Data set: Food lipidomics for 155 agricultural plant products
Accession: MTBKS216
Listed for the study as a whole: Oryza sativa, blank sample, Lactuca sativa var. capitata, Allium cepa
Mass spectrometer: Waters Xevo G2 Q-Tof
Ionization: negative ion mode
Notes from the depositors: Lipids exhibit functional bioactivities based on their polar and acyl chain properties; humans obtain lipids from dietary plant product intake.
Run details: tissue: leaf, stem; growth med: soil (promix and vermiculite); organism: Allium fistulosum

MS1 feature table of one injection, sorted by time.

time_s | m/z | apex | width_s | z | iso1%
18 | 347.025 | 7.0e2 | 2 | - | -
18 | 217.015 | 4.2e2 | 2 | - | -
18 | 149.050 | 3.7e2 | 3 | - | -
18 | 131.038 | 3.2e2 | 4 | - | -
18 | 177.006 | 2.8e2 | 3 | - | -
18 | 287.059 | 2.3e2 | 2 | - | -
18 | 416.202 | 5.0e2 | 3 | - | -
18 | 144.006 | 3.3e2 | 3 | - | -
18 | 217.025 | 2.7e2 | 4 | - | -
18 | 246.014 | 2.6e2 | 3 | - | -
19 | 493.045 | 6.4e2 | 2 | - | -
19 | 404.105 | 5.5e2 | 2 | - | -
19 | 122.994 | 2.7e2 | 3 | - | -
19 | 187.101 | 2.2e2 | 2 | - | -
19 | 448.186 | 7.0e2 | 2 | - | -
19 | 279.002 | 6.8e2 | 6 | - | -
19 | 556.035 | 3.4e2 | 2 | - | -
19 | 152.971 | 3.2e2 | 4 | - | -
19 | 146.940 | 2.9e2 | 1 | - | -
19 | 280.846 | 6.6e2 | 3 | - | -
19 | 120.998 | 4.9e2 | 2 | - | -
19 | 138.021 | 2.5e2 | 5 | - | -
19 | 180.844 | 4.1e2 | 2 | - | -
19 | 281.014 | 2.2e2 | 2 | - | -
20 | 255.030 | 4.0e2 | 1 | - | -
20 | 282.996 | 3.3e2 | 3 | - | -
20 | 388.897 | 2.8e2 | 4 | - | -
20 | 313.119 | 4.9e2 | 3 | - | -
20 | 337.042 | 4.9e2 | 2 | - | -
20 | 299.004 | 3.8e2 | 1 | - | -
20 | 158.996 | 3.5e2 | 3 | - | -
20 | 208.984 | 3.2e2 | 4 | - | -
20 | 215.042 | 3.0e2 | 2 | - | -
20 | 529.028 | 2.3e2 | 2 | - | -
20 | 100.934 | 5.7e2 | 6 | - | -
20 | 143.038 | 4.0e2 | 2 | - | -
20 | 102.949 | 2.3e2 | 2 | - | -
20 | 115.006 | 2.2e2 | 2 | - | -
20 | 176.845 | 6.9e2 | 4 | - | -
21 | 193.050 | 4.9e2 | 3 | - | -
